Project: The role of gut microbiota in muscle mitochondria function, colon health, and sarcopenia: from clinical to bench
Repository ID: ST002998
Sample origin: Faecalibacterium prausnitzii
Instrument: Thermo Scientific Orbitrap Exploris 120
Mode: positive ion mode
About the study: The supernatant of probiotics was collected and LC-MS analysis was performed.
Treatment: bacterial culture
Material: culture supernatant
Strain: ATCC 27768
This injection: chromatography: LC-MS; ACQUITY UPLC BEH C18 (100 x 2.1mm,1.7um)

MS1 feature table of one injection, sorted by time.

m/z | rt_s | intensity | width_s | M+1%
219.6 | 304 | 2.7e5 | 5 | -
250.6 | 304 | 2.6e5 | 5 | -
228.2 | 304 | 2.4e5 | 5 | -
193.6 | 304 | 2.2e5 | 4 | -
279.7 | 304 | 2.2e5 | 4 | -
343.7 | 304 | 7.2e5 | 4 | -
179.6 | 304 | 7.2e5 | 4 | -
194.1 | 304 | 5.9e5 | 36 | -
344.2 | 304 | 2.4e5 | 3 | -
264.6 | 304 | 2.3e5 | 5 | -
244.1 | 305 | 5.5e5 | 4 | 14
461.3 | 305 | 3.3e5 | 5 | -
277.7 | 305 | 3.2e5 | 4 | -
222.6 | 305 | 2.8e5 | 5 | -
337.2 | 306 | 2.9e6 | 23 | -
222.1 | 306 | 7.7e5 | 4 | -
413.2 | 306 | 3.3e5 | 4 | -
315.2 | 306 | 2.4e5 | 3 | -
229.1 | 306 | 3.8e5 | 5 | -
278.7 | 306 | 3.7e5 | 5 | -
200.6 | 306 | 2.6e5 | 7 | -
343.2 | 307 | 4.4e5 | 7 | -
215.6 | 307 | 2.3e5 | 7 | -
369.2 | 308 | 2.6e6 | 5 | 18
249.2 | 308 | 6.6e5 | 5 | -
104.1 | 308 | 2.2e5 | 35 | -
286.2 | 309 | 4.7e5 | 4 | -
254.2 | 309 | 2.2e5 | 13 | -
302.2 | 310 | 2.0e6 | 6 | 17
313.2 | 310 | 1.7e6 | 5 | 8
313.7 | 310 | 7.1e5 | 4 | -
318.1 | 310 | 5.6e5 | 20 | -
234.1 | 310 | 4.0e5 | 18 | -
144.6 | 310 | 3.1e5 | 5 | -
362.7 | 310 | 3.0e5 | 4 | -
102.1 | 310 | 2.8e5 | 16 | -
214.6 | 310 | 2.8e5 | 6 | -
294.2 | 310 | 1.2e6 | 23 | 15
233.1 | 310 | 1.1e6 | 17 | -
157.6 | 310 | 3.6e5 | 5 | -
262.1 | 310 | 2.9e5 | 19 | 31
146.1 | 310 | 2.9e5 | 42 | -
329.2 | 310 | 2.5e5 | 6 | -
235.1 | 312 | 1.4e6 | 13 | -
276.1 | 312 | 5.1e5 | 22 | -
195.1 | 312 | 2.6e5 | 59 | -
280.1 | 312 | 5.7e5 | 22 | -
328.1 | 312 | 3.7e5 | 22 | -
188.2 | 312 | 3.3e5 | 5 | -
156.1 | 313 | 1.7e6 | 34 | -
72.1 | 313 | 7.5e5 | 43 | 7
125.1 | 313 | 2.2e5 | 22 | -
214.0 | 314 | 4.6e5 | 16 | -
120.1 | 315 | 2.4e5 | 35 | -
188.2 | 322 | 2.5e5 | 7 | -
148.1 | 323 | 3.0e5 | 5 | -
